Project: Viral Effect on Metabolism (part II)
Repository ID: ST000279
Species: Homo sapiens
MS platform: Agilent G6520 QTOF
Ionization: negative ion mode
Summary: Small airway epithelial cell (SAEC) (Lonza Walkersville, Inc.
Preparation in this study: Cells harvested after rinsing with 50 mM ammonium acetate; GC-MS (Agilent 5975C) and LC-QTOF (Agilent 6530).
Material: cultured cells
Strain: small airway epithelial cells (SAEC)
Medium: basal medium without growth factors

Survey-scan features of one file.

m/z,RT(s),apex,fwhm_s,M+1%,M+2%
249.028,80,6.5e3,55,-,-
572.479,98,4.8e3,7,45,-
536.504,99,3.8e3,7,39,-
219.175,100,6.6e3,5,17,-
844.598,101,6.8e3,8,58,-
239.060,101,5.4e3,5,25,-
313.078,101,5.2e3,7,34,-
235.181,101,4.8e3,6,-,-
165.039,101,4.8e3,7,-,-
223.028,101,3.9e3,8,-,-
794.549,103,4.3e3,8,-,-
766.525,104,5.8e3,23,50,-
755.457,104,4.7e3,8,-,-
448.263,104,4.0e3,9,-,-
763.560,105,1.0e4,20,-,-
607.383,106,7.6e3,10,49,-
761.574,106,7.5e3,22,-,-
414.253,106,3.7e3,10,36,-
253.021,107,6.4e3,7,17,-
249.033,107,5.8e3,7,-,-
432.263,107,4.1e3,10,-,-
591.336,107,3.8e3,21,-,-
351.095,107,3.6e3,9,-,-
202.054,108,3.8e3,8,-,-
247.047,109,1.2e4,8,14,-
416.268,109,1.1e4,11,27,-
459.310,109,5.0e3,20,-,-
447.275,109,4.9e3,21,-,-
487.283,109,4.6e3,16,-,-
473.280,109,4.3e3,9,-,-
461.287,109,3.6e3,22,-,-
275.220,110,5.0e3,12,-,-
121.029,110,4.3e3,11,-,-
122.968,111,5.4e3,14,-,-
188.939,111,4.7e3,10,-,-
121.030,111,3.9e3,17,-,-
734.531,111,3.7e3,14,-,-
792.543,112,1.7e4,17,44,-
572.478,113,6.8e3,18,43,-
574.487,113,5.0e3,19,-,-
847.596,113,3.7e3,18,56,-
407.279,115,8.4e3,19,30,-
581.368,115,8.3e3,21,44,-
536.503,116,1.5e4,19,38,-
538.517,116,7.7e3,18,38,-
806.588,116,4.5e3,18,-,-
534.487,116,4.3e3,17,-,-
818.574,117,2.2e4,17,48,57
790.551,117,2.1e4,16,48,-
433.295,117,1.7e4,20,28,-
816.572,117,1.5e4,16,51,-
764.535,117,9.3e3,20,-,-
844.601,117,9.0e3,18,55,89
788.544,117,7.4e3,16,50,-
762.546,117,6.7e3,21,-,-
596.524,117,6.6e3,17,-,-
646.611,117,3.6e3,19,48,-
239.060,118,2.3e4,12,21,12
165.040,118,2.2e4,11,19,9
313.078,118,1.9e4,10,28,19
223.028,118,1.7e4,11,22,13
776.574,118,8.0e3,16,50,96
149.010,118,5.2e3,10,-,-
390.253,118,3.8e3,21,-,-
297.047,119,4.6e3,12,32,23
389.324,120,4.2e3,18,-,-
315.289,121,1.2e4,16,25,-
343.320,121,3.9e3,16,-,-
336.326,122,1.2e4,17,27,-
446.191,123,3.6e3,20,-,-
341.304,124,5.2e3,17,-,-
59.014,125,1.5e4,21,-,-
239.237,125,4.6e3,18,20,-
341.110,125,3.8e3,27,-,-
445.186,126,1.3e4,21,-,-
205.159,126,1.1e4,18,18,-
366.108,126,5.3e3,24,-,-
219.175,127,5.4e4,16,18,-
367.104,127,2.1e4,25,15,-
473.219,127,5.2e3,18,34,-
343.169,130,5.9e3,18,33,-
215.032,138,4.4e4,11,9,36
803.568,138,3.6e3,14,-,-
237.091,139,7.5e3,10,-,-
172.958,140,1.3e4,10,10,9
154.947,141,8.6e3,10,-,-
116.928,141,3.9e3,8,-,-
119.036,142,1.1e5,22,7,-
982.992,142,7.2e4,14,20,4
966.997,143,8.5e4,14,20,3
966.000,143,4.4e4,14,-,-
940.001,143,1.6e4,11,22,5
996.011,143,1.4e4,19,26,6
955.971,143,1.0e4,14,22,35
125.008,143,9.4e3,10,-,-
830.592,143,6.9e3,13,53,65
253.217,143,5.7e3,43,16,-
792.541,144,4.8e4,3,44,36
820.571,144,4.7e4,4,45,18
846.591,144,2.6e4,3,48,27
806.590,144,1.5e4,5,44,22
780.573,144,1.1e4,3,48,24
779.569,144,1.0e4,3,-,-
616.469,144,6.2e3,14,41,-
671.466,144,5.8e3,11,-,-
730.537,144,4.4e3,3,43,-
697.482,144,4.3e3,5,-,-
673.481,144,3.8e3,4,-,-
737.535,144,3.6e3,13,-,-
790.552,145,3.2e4,5,45,-
816.574,145,2.3e4,4,50,-
763.566,145,1.9e4,6,-,-
235.181,145,1.6e4,5,-,-
844.601,145,1.6e4,5,55,-
788.546,145,9.4e3,3,53,-
765.556,145,8.4e3,13,-,-
777.573,145,7.1e3,4,-,-
759.567,145,4.5e3,5,-,-
842.589,145,4.3e3,5,-,-
233.154,146,4.2e4,5,21,-
761.577,146,2.6e4,5,-,-
264.160,146,1.7e4,6,20,-
752.557,146,1.6e4,10,46,-
750.543,146,1.5e4,10,50,-
768.551,146,6.4e3,11,48,-
554.342,146,4.8e3,4,-,-
774.548,146,3.8e3,15,60,-
748.528,149,1.0e4,10,48,-
253.074,149,3.6e3,98,-,-
742.538,150,3.1e4,13,46,-
724.527,150,2.3e4,13,48,-
722.511,150,1.5e4,10,46,-
740.522,150,1.1e4,11,47,-
728.555,150,7.5e3,18,-,-
134.047,150,4.7e3,9,-,-
738.512,151,4.2e3,22,47,-
726.542,152,1.9e4,14,44,-
696.496,152,7.6e3,11,46,-
700.527,153,5.6e4,13,42,13
714.507,153,3.4e4,10,45,-
698.512,153,2.3e4,11,44,-
716.521,153,2.2e4,12,44,12
712.492,153,4.9e3,10,50,-
672.496,154,3.0e4,10,39,18
688.491,154,1.5e4,10,41,15
686.476,154,1.0e4,9,47,-
794.949,158,4.2e3,15,21,-
388.154,162,7.5e3,8,30,-
489.276,165,5.5e3,10,32,-
823.547,166,6.9e3,8,52,-
821.533,166,6.0e3,8,57,-
825.562,166,5.5e3,8,54,-
506.290,166,4.0e3,8,33,-
819.522,166,3.6e3,8,-,-
799.547,167,5.6e4,9,45,28
797.532,167,5.3e4,8,46,-
795.516,167,2.6e4,9,45,-
793.502,168,6.3e3,8,59,-
773.532,169,2.2e5,8,44,18
771.517,169,1.1e5,8,44,-
769.501,169,2.8e4,8,46,-
767.487,169,6.4e3,9,57,-
745.501,170,1.1e5,9,42,-
747.516,170,7.7e4,17,-,-
749.524,170,1.1e4,18,33,9
743.486,171,3.1e4,9,44,-
741.473,171,4.2e3,8,-,-
719.485,173,2.9e4,10,44,30
717.471,173,1.7e4,9,42,-
473.281,173,6.0e3,7,-,-
421.226,175,2.3e5,8,22,8
464.313,175,1.8e4,11,-,-
248.973,175,1.7e4,71,4,-
465.304,178,4.5e4,7,33,11
462.298,178,1.4e4,12,30,-
502.292,178,7.0e3,13,36,-
748.520,179,3.3e4,18,-,-
480.307,179,1.5e4,13,28,7
436.282,180,3.2e4,13,27,12
500.276,180,5.1e3,12,35,-
353.200,181,6.1e3,10,19,-
478.292,182,2.7e4,13,33,-
293.179,182,1.4e4,9,19,7
309.174,183,6.8e3,8,-,-
299.131,183,4.7e3,8,20,-
476.277,183,4.2e3,14,33,-
452.276,184,6.1e3,14,26,-
280.982,184,4.1e3,52,-,-
450.262,185,8.3e3,14,29,-
265.147,188,4.5e4,9,14,6
339.199,188,4.9e3,11,25,-
247.049,189,4.8e3,85,-,-
230.987,189,4.5e3,52,-,-
367.356,190,4.0e3,9,25,-
250.144,191,1.9e4,9,20,-
325.183,192,1.5e4,11,22,9
285.101,192,1.2e4,97,19,9
233.045,192,4.4e3,61,16,-
341.269,195,4.0e3,10,27,-
180.991,195,3.9e3,48,-,-
311.167,196,1.4e4,11,20,9
413.127,196,3.9e3,80,20,-
212.088,202,3.8e3,19,-,-
297.150,204,7.2e3,9,26,-
311.295,205,6.2e3,12,-,-
311.157,207,5.5e3,40,-,-
915.594,207,4.4e3,14,51,28
909.545,207,4.1e3,17,54,-
913.579,207,4.1e3,14,57,-
130.087,208,1.9e5,49,-,-
135.049,208,2.2e4,31,-,-
209.082,209,7.8e3,7,-,-
887.565,210,2.0e5,14,49,-
134.047,211,2.9e5,32,-,-
131.090,211,1.4e4,49,13,-
873.579,211,6.3e3,16,51,-
885.549,212,7.6e4,14,53,-
249.022,212,1.5e4,11,-,-
883.533,213,1.1e4,15,51,-
871.567,213,4.8e3,14,-,-
283.264,214,1.2e6,12,18,2
463.326,214,1.2e4,13,28,8
845.553,214,1.1e4,15,47,-
379.251,214,7.2e3,14,-,-
509.348,215,6.2e3,15,38,-
859.533,216,8.9e4,16,49,-
863.562,216,5.9e4,17,43,13
861.549,217,1.3e5,16,48,-
328.229,217,6.4e3,14,-,-
857.518,218,1.7e4,15,48,-
847.566,218,7.7e3,16,52,36
281.248,220,3.1e4,15,21,-
269.248,220,1.0e4,13,-,-
819.538,220,6.5e3,15,50,-
835.533,221,1.3e5,14,43,13
833.518,222,1.0e5,14,46,-
831.502,222,1.5e4,14,49,-
166.051,222,8.7e3,11,12,-
821.552,222,8.5e3,16,47,17
279.232,223,6.3e3,14,21,-
793.523,225,7.7e3,14,50,-
71.014,225,6.7e3,40,-,-
255.233,226,7.3e5,13,17,2
807.502,226,5.9e4,14,46,20
805.486,226,1.4e4,13,44,-
435.295,226,9.1e3,13,32,7
143.035,227,8.0e3,36,13,-
298.140,227,6.6e3,30,-,-
351.221,227,5.0e3,13,26,16
481.318,228,6.2e3,13,33,-
283.030,229,5.3e3,64,-,-
85.030,229,4.5e3,58,-,-
89.025,230,3.6e4,35,-,-
161.045,230,1.4e4,37,-,-
198.075,230,1.3e4,53,10,-
210.075,230,7.7e3,36,-,-
179.056,231,1.5e5,40,8,2
367.105,231,1.3e5,24,15,5
297.243,231,2.1e4,18,22,-
113.024,231,1.7e4,52,-,-
779.470,231,4.8e3,15,44,-
296.135,232,2.4e5,31,13,-
215.033,232,5.1e4,98,-,-
366.108,232,3.0e4,24,-,-
217.030,232,1.8e4,98,-,-
253.217,232,1.4e4,15,21,-
241.217,232,1.1e4,18,21,-
547.168,232,8.3e3,25,25,-
131.035,232,5.2e3,23,-,-
310.149,233,2.5e4,46,-,-
101.025,233,7.7e3,38,-,-
269.147,233,6.3e3,42,-,-
59.014,234,1.7e4,102,-,-
399.113,234,1.3e4,35,23,10
509.288,234,9.8e3,19,28,16
398.118,234,4.1e3,34,-,-
216.036,239,4.1e3,101,-,-
227.202,242,2.7e4,16,16,2
1033.988,245,1.6e4,8,-,-
269.213,245,1.1e4,20,21,-
1176.234,245,9.0e3,4,33,-
299.258,252,1.2e4,20,24,-
156.064,255,1.2e4,47,-,-
117.075,257,1.3e5,62,-,-
193.054,258,1.1e4,260,14,-
199.170,258,1.0e4,19,-,-
177.042,258,6.2e3,267,-,-
343.161,258,6.0e3,62,-,-
176.045,259,1.6e4,265,-,-
314.104,259,5.7e3,47,-,-
116.072,260,2.2e6,62,-,-
255.132,260,4.7e4,59,13,-
336.250,260,7.4e3,45,-,-
328.143,261,5.1e4,40,-,-
118.076,261,1.3e4,62,-,-
244.137,262,1.1e4,19,18,8
329.145,264,9.8e3,37,-,-
234.042,265,6.2e3,43,-,-
342.158,266,2.8e4,63,-,-
271.105,267,1.5e4,61,-,-
318.117,268,5.1e3,40,-,-
249.034,271,6.3e3,78,-,-
175.043,272,1.3e5,264,-,-
271.227,272,3.9e3,25,23,-
247.045,274,1.4e4,89,-,-
285.046,274,3.6e3,73,-,-
208.071,275,1.0e4,294,-,-
207.069,279,7.3e4,327,-,-
171.139,280,1.2e4,23,13,-
209.069,280,4.6e3,202,-,-
253.123,281,2.1e4,18,20,-
201.038,282,7.3e3,43,-,-
164.071,287,4.4e4,33,13,-
1151.706,288,1.4e4,30,65,40
239.077,289,1.1e4,37,-,-
147.045,290,3.8e3,33,-,-
148.044,292,2.2e4,38,-,-
114.056,293,3.7e4,64,-,-
157.123,294,4.8e4,27,12,2
383.145,294,4.4e3,19,28,-
138.019,297,8.5e3,14,-,-
203.082,300,1.1e5,31,13,-
225.067,300,1.0e4,33,16,-
241.038,303,4.4e3,32,-,-
415.153,303,4.2e3,30,-,-
129.056,305,1.2e4,41,-,-
261.050,308,3.6e3,25,-,-
285.100,309,1.2e4,286,-,-
599.318,310,2.3e4,35,31,-
143.107,310,6.5e3,62,-,-
842.588,310,6.3e3,18,-,-
621.303,310,4.8e3,34,-,-
838.559,311,6.2e3,16,47,-
840.574,312,7.6e3,17,55,-
129.089,313,3.7e3,46,-,-
597.303,315,5.3e3,40,-,-
836.541,315,5.1e3,17,49,-
812.543,317,2.4e4,18,49,-
814.557,317,1.5e4,19,45,30
127.051,319,3.9e3,107,-,-
810.526,322,1.3e4,23,48,-
788.543,325,9.0e4,21,-,-
808.509,326,5.7e3,25,-,-
789.546,328,4.0e4,22,27,-
785.515,328,4.6e3,24,-,-
786.528,330,6.4e4,22,47,-
187.134,332,3.8e3,57,-,-
784.511,333,9.4e3,23,-,-
746.532,334,4.0e3,25,51,-
760.512,338,7.8e4,24,44,12
782.493,339,6.8e3,26,46,-
61.989,341,4.6e3,54,-,-
758.496,344,2.9e4,24,48,-
718.501,346,4.1e3,25,49,-
732.481,353,1.9e4,24,44,15
1040.038,362,1.2e4,4,25,6
281.248,362,3.8e3,91,20,-
253.217,362,3.6e3,126,-,-
248.972,370,1.3e4,314,-,-
233.045,389,8.4e3,149,-,-
172.958,390,8.6e3,182,-,-
249.032,397,6.4e3,42,15,-
154.947,399,5.5e3,177,-,-
180.066,407,1.5e4,63,-,-
118.051,417,1.2e4,89,-,-
343.093,422,5.1e3,64,24,-
183.017,424,7.3e3,66,9,-
329.086,438,2.7e4,52,15,-
145.062,439,9.1e5,96,6,1
127.051,439,8.1e4,96,-,-
482.167,439,4.4e3,48,-,-
313.112,441,1.2e5,53,13,3
481.162,442,1.9e4,49,-,-
109.040,442,8.3e3,93,-,-
649.213,443,4.3e3,47,31,-
497.136,444,9.4e3,48,20,-
128.037,445,2.9e4,96,-,-
665.187,446,3.6e3,46,30,-
124.007,456,5.9e3,74,-,-
351.070,457,4.0e3,53,-,-
357.132,463,1.4e4,58,-,-
286.101,465,4.7e3,90,-,-
335.094,466,7.5e3,58,-,-
167.043,467,3.1e4,69,-,-
121.029,477,3.8e3,96,-,-
387.045,478,4.1e3,31,-,-
218.994,483,4.3e3,40,-,-
154.062,508,8.8e4,83,-,-
203.020,508,5.8e4,44,7,34
262.976,508,5.8e3,31,10,-
486.987,508,4.0e3,22,-,-
371.070,509,1.1e4,48,15,37
488.984,510,3.9e3,20,19,38
260.978,511,9.6e3,27,-,-
429.028,511,7.3e3,24,18,74
318.937,511,3.9e3,25,-,-
214.044,511,3.7e3,15,-,-
155.064,512,7.7e3,83,-,-
322.112,512,4.0e3,30,-,-
249.037,515,7.9e3,121,12,-
